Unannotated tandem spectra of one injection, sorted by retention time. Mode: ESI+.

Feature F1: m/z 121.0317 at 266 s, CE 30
major at m/z 52.486	54.186	55.340	69.542	88.911	93.336.

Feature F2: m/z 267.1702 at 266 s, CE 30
major at m/z 72.081	137.060	250.144	267.170.
moderate at m/z 74.060	103.039	179.070.
minor at m/z 68.978	68.981	71.049	84.081	87.044	89.060	89.108	95.085	103.075	114.091	120.081	131.121	133.086	161.043	208.789	211.107	251.148.

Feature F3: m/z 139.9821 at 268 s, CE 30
major at m/z 116.966	139.982.
moderate at m/z 60.395	62.113	63.839	65.753	66.477	70.267	97.498	104.497.

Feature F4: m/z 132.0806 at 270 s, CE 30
major at m/z 63.687.

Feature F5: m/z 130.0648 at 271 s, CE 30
major at m/z 69.031	95.510	97.426.
moderate at m/z 55.591	57.792	61.075	64.031	85.837	114.296.

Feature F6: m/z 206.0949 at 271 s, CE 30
major at m/z 147.063	189.074.
moderate at m/z 145.084	146.060.
minor at m/z 118.065	119.068	133.084	160.095	171.063	188.070	190.076.

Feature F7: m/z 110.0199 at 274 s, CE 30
major at m/z 68.727	97.427.
moderate at m/z 67.367	82.264	97.422	97.603.

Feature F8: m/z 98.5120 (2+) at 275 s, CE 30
major at m/z 81.070.
moderate at m/z 55.055	57.935	70.066	71.050	72.938	79.054	87.004	90.948	113.964	131.974.
minor at m/z 53.039	55.359	57.034	69.675	96.009	97.010	98.512	116.995	140.011	158.729	163.243.

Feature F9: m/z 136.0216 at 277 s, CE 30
major at m/z 68.939	97.424	136.022.
moderate at m/z 55.203	60.153	65.208	66.404	66.423	107.598	114.473.

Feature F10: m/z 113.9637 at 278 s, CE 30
major at m/z 70.059	76.003	96.069.

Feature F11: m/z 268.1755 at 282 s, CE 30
major at m/z 84.081	103.039	136.075	222.077.
moderate at m/z 54.049	73.029	86.096	117.923	121.965	134.096	147.065	220.040	223.118.

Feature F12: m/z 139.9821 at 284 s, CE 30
major at m/z 116.966	139.982.
moderate at m/z 53.276	64.766	87.875	104.758.

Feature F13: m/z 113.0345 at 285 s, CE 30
major at m/z 54.018	54.938	55.891	56.902	57.963	60.944	63.900	65.011	71.070	74.979	85.941	88.036	94.093	100.112	105.929	111.060.

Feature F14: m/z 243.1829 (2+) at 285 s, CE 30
major at m/z 102.091	243.183.
moderate at m/z 62.060	84.081	86.097	121.064	123.116	302.196.
minor at m/z 53.454	57.070	58.954	60.392	81.070	84.044	97.423	103.819	123.092	128.107	146.236	186.506	313.617	394.956	397.214.

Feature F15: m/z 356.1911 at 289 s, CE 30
major at m/z 356.192.
moderate at m/z 70.066	72.081	84.081	86.097	89.060	103.039	110.071	125.083	141.102	147.076	168.044	211.107	265.127	293.122	311.135.

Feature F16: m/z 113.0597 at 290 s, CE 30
major at m/z 53.741.

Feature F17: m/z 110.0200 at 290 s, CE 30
major at m/z 56.062	56.361	56.656	57.925	64.850	66.327.

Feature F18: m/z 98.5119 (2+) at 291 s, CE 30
major at m/z 81.070.
moderate at m/z 55.055	70.065	72.938	79.054	113.963.
minor at m/z 52.182	53.411	53.448	56.050	57.632	57.935	71.049	87.004	97.010	131.974	138.216	152.575.

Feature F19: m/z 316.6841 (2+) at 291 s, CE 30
major at m/z 87.044	274.663.
moderate at m/z 70.066	72.081	86.097	116.070	175.096	239.150	275.166	289.668	298.675	307.678.
minor at m/z 85.028	103.039	127.039	131.070	153.600	157.097	185.055	188.069	227.175	229.155	248.666	263.148	290.169	299.176	371.241	470.309.

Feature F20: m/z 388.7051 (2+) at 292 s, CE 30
major at m/z 70.066	116.071	346.684	379.700.
moderate at m/z 69.703	72.081	86.097	127.039	129.102	139.039	180.102	215.139	256.128	337.679	347.186	352.685	361.688	362.190	370.696	371.191	380.198	383.193.
minor at m/z 69.034	84.081	150.091	225.620	338.180	614.352.

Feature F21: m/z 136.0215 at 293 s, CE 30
major at m/z 136.021.
moderate at m/z 58.819	66.306	97.319	97.387	101.166.

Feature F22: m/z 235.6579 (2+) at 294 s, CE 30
major at m/z 72.081.
moderate at m/z 55.055	70.029	70.066	116.070	239.150	256.178	371.241.
minor at m/z 57.070	59.050	68.473	86.096	87.044	101.060	103.039	120.081	129.102	157.108	179.106	185.104	197.129	211.156	217.195	220.203	240.153	327.250	372.247	393.709.

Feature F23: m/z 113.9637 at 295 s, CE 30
major at m/z 76.271	107.053.

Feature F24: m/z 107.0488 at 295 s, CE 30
major at m/z 51.252	55.366	61.345	61.908	63.872	68.285	80.877.

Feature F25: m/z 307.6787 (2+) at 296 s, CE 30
major at m/z 70.066	116.070	274.663.
moderate at m/z 69.034	72.081	85.028	127.039	139.039	153.600	180.102	239.150	275.164	289.668	290.169	307.679	371.239	470.307.
minor at m/z 97.424	112.087	150.091	167.597	168.605	173.610	211.155	215.139	256.176	298.674	317.160.

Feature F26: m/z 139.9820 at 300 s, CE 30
major at m/z 116.966	139.982.
moderate at m/z 50.888	69.560	70.794	73.553	77.090	88.236	92.453	97.170.

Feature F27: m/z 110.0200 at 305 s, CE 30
major at m/z 52.520	102.727.

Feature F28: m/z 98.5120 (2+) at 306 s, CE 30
major at m/z 81.070.
moderate at m/z 55.055	57.935	70.066	72.938	79.054	113.963	131.974.
minor at m/z 53.039	56.050	56.943	57.034	64.395	70.809	71.050	87.004	89.203	97.009	130.530.

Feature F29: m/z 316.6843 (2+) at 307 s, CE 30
major at m/z 116.071	274.663.
moderate at m/z 70.066	72.081	86.097	87.044	103.039	199.181	239.150	275.165	289.668	298.674	299.158	307.680	470.308.
minor at m/z 69.034	89.060	105.043	127.039	153.600	167.597	173.128	180.101	203.136	227.175	290.170	308.181	371.240.

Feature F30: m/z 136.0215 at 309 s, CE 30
major at m/z 136.021.
moderate at m/z 72.314	76.874.

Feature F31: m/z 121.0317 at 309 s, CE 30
major at m/z 59.854	59.991	70.435	71.197.

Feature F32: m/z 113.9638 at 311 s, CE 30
major at m/z 53.594	55.064	55.230	61.135	70.273	87.083	92.185	93.375	95.519.

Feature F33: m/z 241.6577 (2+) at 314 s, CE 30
major at m/z 70.066	72.081	116.070	239.150.
moderate at m/z 84.081	106.597	195.064	240.154	268.176	383.240.
minor at m/z 60.842	69.070	85.065	101.023	112.087	117.074	120.069	127.038	127.086	129.101	134.591	156.037	192.482	193.355	200.808	203.463	223.060	401.875.

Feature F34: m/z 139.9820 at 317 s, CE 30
major at m/z 68.011	116.966.
moderate at m/z 68.007	107.084	139.982.

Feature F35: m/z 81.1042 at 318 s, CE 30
major at m/z 81.104.
moderate at m/z 79.054.
minor at m/z 53.039	56.965	62.991	63.007	65.994.

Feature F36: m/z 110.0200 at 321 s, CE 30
major at m/z 68.409	68.413	97.426.
moderate at m/z 54.055	68.690	88.085.

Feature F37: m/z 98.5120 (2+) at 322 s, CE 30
major at m/z 81.070.
moderate at m/z 55.055	57.935	70.066	71.050	72.938	79.055	87.004	113.963.
minor at m/z 51.653	53.039	56.050	57.034	62.003	62.765	90.948	94.004	97.010	131.974	135.570	142.660	160.381	161.978	168.220	185.031.

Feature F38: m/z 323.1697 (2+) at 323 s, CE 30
major at m/z 103.039.
moderate at m/z 87.044	89.060	133.086	147.065.
minor at m/z 59.050	70.066	72.081	83.061	84.081	86.097	103.075	107.070	116.071	121.086	131.070	163.098	175.096	191.091	207.123.

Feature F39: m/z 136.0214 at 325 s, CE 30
major at m/z 136.021.
moderate at m/z 70.181	93.010	93.658	93.896	97.424.

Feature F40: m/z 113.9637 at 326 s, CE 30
major at m/z 51.186	64.909	66.459	70.275	88.530	97.362	97.424.

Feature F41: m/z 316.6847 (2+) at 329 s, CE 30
major at m/z 70.066	85.029	86.097	116.070.
moderate at m/z 72.081	84.044	84.081	97.029	98.060	114.091	130.050	130.065	132.102	188.070	199.181	227.174	239.150	256.178	256.663	257.149	274.662	275.164	371.240	470.308	471.311.
minor at m/z 69.034	235.659	308.814.

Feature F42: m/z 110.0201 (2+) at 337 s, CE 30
major at m/z 68.810	68.814	97.424.
moderate at m/z 51.474	76.769	79.851	88.491	93.970	120.065	179.604.

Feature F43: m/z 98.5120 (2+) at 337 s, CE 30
major at m/z 81.070.
moderate at m/z 55.055	57.935	68.684	70.066	71.050	72.938	79.054	87.004	113.964.
minor at m/z 52.176	53.039	53.686	56.010	80.357	86.583	88.004	116.972	131.974	154.340	166.209	183.294.

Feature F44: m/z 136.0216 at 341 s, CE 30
major at m/z 136.021.
moderate at m/z 56.985	68.701	70.181	70.680	73.694	78.517	121.138.

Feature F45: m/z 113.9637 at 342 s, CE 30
major at m/z 74.665.

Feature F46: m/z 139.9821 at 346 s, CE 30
major at m/z 116.966	139.982.
moderate at m/z 108.893	126.917.

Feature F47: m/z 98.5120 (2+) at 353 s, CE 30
major at m/z 81.070.
moderate at m/z 57.034	57.935	70.066	71.050	72.938	79.054	87.004	90.948	113.964	131.975.
minor at m/z 53.039	55.055	55.237	58.674	85.850	119.100	168.717.

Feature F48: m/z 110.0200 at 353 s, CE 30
major at m/z 68.607	68.611	97.422	97.428.
moderate at m/z 60.105	63.112	75.624	87.403.

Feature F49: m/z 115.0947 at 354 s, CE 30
major at m/z 56.648	65.803	66.091	69.784	75.342	82.929	106.233.

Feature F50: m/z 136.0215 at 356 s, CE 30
major at m/z 136.022.
moderate at m/z 57.203	62.382	70.185	73.177	97.423	119.259	122.716	130.399.

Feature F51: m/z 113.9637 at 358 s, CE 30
major at m/z 51.289	58.284	70.279	97.424.

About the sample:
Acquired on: Thermo Scientific Q Exactive Plus
MassIVE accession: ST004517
